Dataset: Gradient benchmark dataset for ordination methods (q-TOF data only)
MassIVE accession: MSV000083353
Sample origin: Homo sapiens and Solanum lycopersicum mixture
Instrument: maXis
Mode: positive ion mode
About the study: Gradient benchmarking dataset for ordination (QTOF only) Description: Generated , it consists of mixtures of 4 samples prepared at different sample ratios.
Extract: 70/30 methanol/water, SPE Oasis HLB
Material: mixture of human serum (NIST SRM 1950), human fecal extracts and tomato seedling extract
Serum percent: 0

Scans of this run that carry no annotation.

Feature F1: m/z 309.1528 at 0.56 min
129.026:29
151.038:12
173.052:14
181.049:100
225.075:80
231.065:47
242.056:13
260.069:26
275.090:85
276.094:19

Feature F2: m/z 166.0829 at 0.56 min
77.035:5
91.054:12
103.053:100
104.056:11
107.050:5
119.071:4
120.079:64
121.083:7
131.043:3
148.076:3

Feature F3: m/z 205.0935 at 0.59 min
115.053:42
117.057:30
118.063:100
132.077:28
142.063:41
143.071:42
144.077:48
146.058:79
170.059:34
178.050:29

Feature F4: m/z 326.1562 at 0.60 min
107.047:20
136.068:4
148.061:32
185.077:5
202.112:5
204.118:4
220.118:100
221.124:9
222.135:8
326.161:8

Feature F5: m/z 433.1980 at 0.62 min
91.052:3
103.053:3
121.065:5
123.038:3
123.114:3
261.054:3
270.062:3
281.092:3
361.148:3
433.204:100

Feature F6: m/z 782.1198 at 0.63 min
144.080:100
145.082:13
161.107:10
622.029:18

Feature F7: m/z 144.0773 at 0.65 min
91.052:31
103.052:13
115.053:92
116.057:22
117.056:48
118.062:13
127.054:10
128.050:17
142.063:33
144.080:100

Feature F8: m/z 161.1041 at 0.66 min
91.053:6
115.053:26
117.059:17
117.065:19
128.050:8
129.057:6
143.072:76
144.080:100
145.083:10
155.058:9

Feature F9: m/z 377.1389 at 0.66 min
115.961:4
133.970:7
172.086:20
198.067:9
200.085:5
216.073:4
233.167:4
243.088:100
244.089:16
355.198:4

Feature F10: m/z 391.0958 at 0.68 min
127.037:8
139.040:12
144.078:8
149.022:11
153.017:37
177.051:7
223.059:100
224.065:14
247.060:19
275.058:7

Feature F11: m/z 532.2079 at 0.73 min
265.086:12
275.055:7
275.091:26
276.091:8
297.116:9
325.104:8
342.107:10
343.114:8
473.145:100
474.143:27

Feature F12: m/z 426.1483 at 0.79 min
193.071:8
242.083:14
254.079:28
260.090:15
272.089:24
273.099:8
285.105:11
408.143:36
409.150:15
426.154:100

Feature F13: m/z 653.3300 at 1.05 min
137.058:3
165.049:3
323.050:2
540.008:3
602.038:4
653.335:100

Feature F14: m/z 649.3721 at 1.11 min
89.059:72
99.042:27
127.033:22
133.086:100
155.069:81
173.079:22
177.112:31
287.156:25
349.191:31
631.360:37

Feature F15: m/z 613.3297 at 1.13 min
167.075:31
284.115:33
299.058:44
370.180:32
388.957:32
558.025:31
610.301:100
611.323:41

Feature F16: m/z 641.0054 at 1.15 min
114.093:6
191.958:9
201.120:6
339.222:7
540.004:8
582.018:17
601.965:7
602.023:100
603.027:14
637.974:7

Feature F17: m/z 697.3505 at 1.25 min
133.086:3
139.044:2
206.095:2
214.064:2
622.027:5
694.219:2
697.360:100

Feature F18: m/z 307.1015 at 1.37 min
142.063:4
188.068:3
261.102:100
262.106:20

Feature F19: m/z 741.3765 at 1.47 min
244.877:33
602.007:54
621.915:34
622.026:100

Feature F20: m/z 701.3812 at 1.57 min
139.039:32
181.051:68
506.051:32
582.025:30
602.030:37
622.013:45
644.014:100
645.042:31
699.381:33

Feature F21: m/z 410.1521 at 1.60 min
242.082:17
254.076:14
272.094:62
273.099:23
285.100:100
321.209:13
339.218:37
374.140:27
392.147:98
393.151:47

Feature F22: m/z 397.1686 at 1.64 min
115.957:9
118.064:18
133.967:10
144.079:8
146.093:7
164.072:8
190.085:100
191.090:12
351.169:83
352.177:12

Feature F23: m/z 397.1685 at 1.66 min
118.063:18
130.065:5
144.079:6
146.094:4
162.090:4
164.069:16
190.085:100
191.088:13
351.170:89
352.173:17

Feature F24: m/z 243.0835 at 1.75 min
145.078:20
157.062:15
170.068:31
172.086:100
173.089:11
198.065:79
199.069:15
200.079:16
216.077:81
243.086:44

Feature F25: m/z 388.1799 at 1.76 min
112.085:12
133.062:41
191.070:100
192.074:11
221.087:9
250.116:9
353.149:20
354.146:8
371.167:10
388.185:55

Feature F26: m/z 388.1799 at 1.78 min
112.086:5
133.063:56
173.058:8
191.071:100
192.072:15
203.079:5
233.091:12
353.148:15
370.176:6
371.165:7

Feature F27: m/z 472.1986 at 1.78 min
107.043:4
110.068:8
111.075:4
178.099:33
179.098:3
184.108:7
185.106:4
196.108:100
197.113:12
335.068:6

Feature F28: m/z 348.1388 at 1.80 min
107.047:49
108.053:5
136.060:100
137.064:8
138.063:3
148.060:5
204.976:3
242.102:25
243.086:5
348.139:5

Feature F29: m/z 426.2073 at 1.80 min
123.044:32
147.043:27
165.054:26
200.105:26
277.097:26
290.923:24
341.221:30
423.205:35
423.694:40
426.210:100

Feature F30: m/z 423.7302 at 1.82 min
107.050:55
207.059:53
243.064:53
251.078:52
277.100:52
303.146:52
313.206:68
339.220:100
391.194:72
393.203:50

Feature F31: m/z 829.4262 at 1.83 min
114.051:2
163.034:3
211.097:3
328.216:2
622.027:3
827.356:3
829.439:100

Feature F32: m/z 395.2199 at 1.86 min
120.079:3
199.096:3
212.107:12
213.113:6
226.123:3
257.100:3
272.128:100
273.132:12

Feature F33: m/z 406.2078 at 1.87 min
171.084:62
192.040:55
193.076:78
227.081:65
227.126:58
233.065:55
239.117:68
249.043:62
337.211:76
339.219:100

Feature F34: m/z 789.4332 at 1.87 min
177.115:100
272.130:74
369.971:71
561.994:76
682.651:82

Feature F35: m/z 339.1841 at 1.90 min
136.074:83
137.077:7
164.070:100
165.073:8
166.075:4
182.082:13

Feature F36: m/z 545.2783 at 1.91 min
133.083:33
217.100:21
251.076:21
261.126:37
305.156:40
349.185:35
393.210:49
542.281:25
542.763:33
545.283:100

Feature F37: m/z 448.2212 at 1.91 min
99.043:21
139.035:25
254.122:21
303.140:63
316.154:21
319.204:25
391.194:28
445.227:28
446.319:21
448.222:100

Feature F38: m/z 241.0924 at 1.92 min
154.064:26
155.066:9
181.076:100
182.079:13
199.086:82
200.089:11
227.084:3

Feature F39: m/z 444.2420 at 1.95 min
150.054:24
152.069:25
153.075:13
168.101:54
228.125:15
283.142:24
299.136:21
301.155:100
302.157:24
317.153:48

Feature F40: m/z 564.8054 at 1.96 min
99.043:37
133.085:54
217.108:89
219.057:44
243.121:40
305.158:51
349.186:74
393.209:100
437.232:93
535.776:44

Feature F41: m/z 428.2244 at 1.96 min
164.070:82
167.063:94
181.043:98
215.031:100
264.078:87
276.073:100
323.086:84
381.710:76
411.240:91
425.231:78

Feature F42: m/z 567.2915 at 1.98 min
133.084:13
161.133:15
349.179:14
393.213:20
437.231:21
457.208:22
526.755:13
564.289:35
565.295:14
567.299:100

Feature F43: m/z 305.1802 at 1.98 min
95.084:8
108.080:18
120.081:10
124.075:16
138.088:15
166.083:8
180.101:100
181.105:12
244.113:11
245.164:11

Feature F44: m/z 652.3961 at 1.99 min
255.212:48
435.265:11
545.345:21
546.340:10
574.371:34
592.381:100
593.390:37
594.382:12
634.395:13
652.402:43

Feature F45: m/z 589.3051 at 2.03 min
133.084:17
261.129:19
305.160:10
349.179:10
558.016:11
586.051:7
586.299:12
586.802:25
587.307:9
589.314:100

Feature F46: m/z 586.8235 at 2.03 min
133.087:69
177.110:43
261.127:60
277.090:30
305.158:52
349.187:77
393.206:82
437.244:54
481.263:52
558.021:100

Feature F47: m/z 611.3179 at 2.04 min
343.165:33
344.173:51
345.180:100
349.183:12
468.254:21
470.268:93
471.263:18
486.257:92
487.261:21
609.328:12

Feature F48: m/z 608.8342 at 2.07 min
133.084:9
343.163:11
344.170:13
345.181:81
346.181:9
349.187:9
470.263:100
471.270:14
486.258:59
487.265:18

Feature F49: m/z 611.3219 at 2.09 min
261.130:8
345.181:65
346.186:15
470.265:72
471.266:23
486.260:50
487.261:14
608.318:9
608.816:13
611.331:100

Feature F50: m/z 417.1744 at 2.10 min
107.048:62
108.052:9
188.069:26
234.091:12
236.107:100
237.111:16
252.100:18
294.114:55
295.114:9
400.150:11

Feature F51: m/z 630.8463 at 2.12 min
89.058:47
133.084:80
199.101:28
217.106:40
261.128:52
305.154:37
349.184:44
393.210:100
437.236:58
481.271:29

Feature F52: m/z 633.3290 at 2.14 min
305.155:30
343.166:66
344.172:100
349.185:49
393.208:66
437.237:58
481.265:44
630.328:70
630.829:63
631.332:73

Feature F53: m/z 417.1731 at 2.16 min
107.047:49
130.064:23
144.079:4
146.059:14
188.070:100
189.073:11
234.091:16
235.095:4
294.112:36
295.115:6

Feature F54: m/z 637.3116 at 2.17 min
343.164:38
344.173:100
345.175:21
469.258:13
470.261:4
512.240:10
513.242:4

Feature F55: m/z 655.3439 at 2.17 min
133.085:7
177.113:6
305.159:8
349.182:6
393.208:6
437.237:8
652.345:21
652.846:15
653.347:8
655.353:100

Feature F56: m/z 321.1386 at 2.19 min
108.078:20
138.092:23
162.091:16
164.071:32
191.092:18
216.099:56
229.136:29
230.117:55
257.127:16
258.112:100

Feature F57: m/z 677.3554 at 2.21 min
133.085:12
236.129:7
261.130:6
305.159:6
349.183:7
393.208:7
437.236:5
674.351:11
674.859:6
677.364:100

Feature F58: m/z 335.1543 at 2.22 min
226.075:13
228.090:16
229.133:44
240.095:16
241.098:18
242.101:14
243.112:31
257.127:100
258.131:13
285.123:23

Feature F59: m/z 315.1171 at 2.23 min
105.069:22
107.048:23
123.042:59
133.064:100
145.064:43
146.067:11
149.058:15
161.058:15
175.074:10
279.099:10

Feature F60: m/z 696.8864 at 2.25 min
89.058:37
111.042:39
133.085:100
177.108:42
217.106:38
349.183:78
393.208:73
437.239:72
481.263:77
525.284:33
